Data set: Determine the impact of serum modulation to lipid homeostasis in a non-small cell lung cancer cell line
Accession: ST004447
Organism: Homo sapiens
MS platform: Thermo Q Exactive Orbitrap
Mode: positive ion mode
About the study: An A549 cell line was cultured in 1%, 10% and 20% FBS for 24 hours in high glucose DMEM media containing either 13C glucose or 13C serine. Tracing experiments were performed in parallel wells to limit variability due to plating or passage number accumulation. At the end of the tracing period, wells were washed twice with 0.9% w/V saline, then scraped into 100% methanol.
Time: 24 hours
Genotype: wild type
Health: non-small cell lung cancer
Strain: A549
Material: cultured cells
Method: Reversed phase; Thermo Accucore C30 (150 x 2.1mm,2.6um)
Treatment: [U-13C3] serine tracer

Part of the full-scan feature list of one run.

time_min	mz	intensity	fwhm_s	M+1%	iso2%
21.34	678.667	3.6e5	6	44	-
21.34	605.549	3.3e5	6	43	-
21.34	600.593	2.4e5	6	-	-
21.34	700.648	1.4e5	6	47	-
21.34	659.654	9.4e4	4	-	-
21.35	313.274	2.0e5	8	-	-
21.35	565.557	1.3e5	5	43	-
21.35	839.694	1.2e5	8	-	-
21.35	698.643	1.2e5	11	69	-
21.36	608.635	1.6e5	6	51	-
21.37	829.716	5.7e5	15	63	65
21.39	1100.312	2.3e5	6	154	-
21.39	1218.385	1.8e5	6	56	-
21.39	1216.386	1.3e5	6	105	-
21.39	733.556	1.1e5	8	-	-
21.41	840.729	1.5e5	6	-	-
21.41	842.738	1.1e5	5	-	-
21.43	788.894	1.0e5	6	57	-
21.43	832.670	7.0e5	6	38	13
21.44	830.664	5.2e5	6	69	-
21.44	854.652	1.2e5	7	-	-
21.44	852.646	9.5e4	6	-	-
21.45	690.607	1.5e5	5	-	-
21.45	688.600	1.1e5	5	70	-
21.46	605.598	2.2e5	20	-	-
21.46	697.708	9.5e4	5	-	-
21.46	614.624	9.2e4	5	-	-
21.47	858.694	2.0e5	28	-	-
21.47	820.848	1.5e5	8	64	-
21.48	854.699	1.1e5	32	-	-
21.51	1137.320	1.7e5	5	199	-
21.51	606.602	1.1e5	21	-	-
21.52	880.679	1.1e5	8	84	-
21.53	737.572	2.1e5	5	46	-
21.53	882.686	1.3e5	6	-	-
21.53	591.564	1.1e5	38	-	-
21.55	859.698	1.0e5	17	-	-
21.55	718.385	9.7e4	29	-	-
21.56	737.551	4.9e5	6	40	-
21.56	702.594	2.7e5	7	32	-
21.57	716.622	2.9e5	6	47	-
21.57	554.551	1.5e5	9	-	-
21.57	800.715	1.4e5	6	38	-
21.58	733.553	1.6e5	61	-	-
21.58	1291.405	1.4e5	7	116	91
21.60	676.660	1.2e5	5	68	-
21.60	1290.403	1.1e5	5	-	-
21.62	796.703	4.7e5	8	49	11
21.63	899.729	7.7e5	20	-	-
21.63	1174.328	1.6e5	5	181	-
21.63	1391.976	1.1e5	9	-	-
21.64	838.692	1.1e5	9	82	-
21.64	801.658	9.6e4	6	-	-
21.66	652.661	2.6e5	6	-	-
21.66	900.732	2.3e5	18	-	-
21.66	790.837	1.9e5	9	72	-
21.66	586.540	1.1e5	23	-	-
21.67	653.665	2.1e5	6	-	-
21.68	654.666	3.8e5	6	36	-
21.69	1390.975	1.0e5	12	-	-
21.70	1018.770	9.8e4	19	-	-
21.70	914.723	9.6e4	6	63	-
21.71	865.712	1.0e5	12	-	-
21.71	696.686	9.1e4	9	-	-
21.72	537.506	3.8e5	101	36	-
21.74	505.496	1.3e5	64	-	-
21.74	967.818	9.7e4	22	-	-
21.75	845.738	3.0e5	16	38	-
21.75	844.734	2.9e5	17	-	-
21.76	531.525	1.8e5	20	38	-
21.76	1211.338	1.2e5	6	204	-
21.77	666.667	3.1e5	6	38	-
21.78	664.660	2.9e5	6	68	-
21.78	688.648	1.1e5	5	-	-
21.78	646.649	9.7e4	5	65	98
21.78	843.731	5.2e5	16	-	-
21.79	561.573	2.5e5	26	-	-
21.81	830.700	2.3e5	23	53	-
21.81	554.533	2.0e5	108	45	-
21.82	1016.769	1.3e5	6	67	-
21.83	589.517	3.2e5	7	41	-
21.83	727.620	1.5e5	8	40	-
21.83	702.608	9.4e4	9	-	-
21.84	696.650	4.5e5	6	49	-
21.84	722.666	4.2e5	8	52	-
21.84	311.294	1.9e5	9	-	-
21.84	562.577	9.6e4	31	-	-
21.86	1042.784	1.5e5	5	71	61
21.86	283.263	1.5e5	11	-	-
21.87	1248.849	2.4e5	5	158	-
21.88	923.729	2.7e5	19	43	-
21.90	846.694	4.9e5	23	57	18
21.91	922.726	4.1e5	20	-	-
21.91	874.717	2.2e5	29	-	-
21.91	971.709	1.9e5	8	69	28
21.91	945.692	1.1e5	5	65	-
21.92	712.645	7.5e5	8	45	10
21.92	369.351	1.3e5	14	-	-
21.93	717.600	1.1e5	11	-	-
21.94	890.723	1.7e5	11	57	-
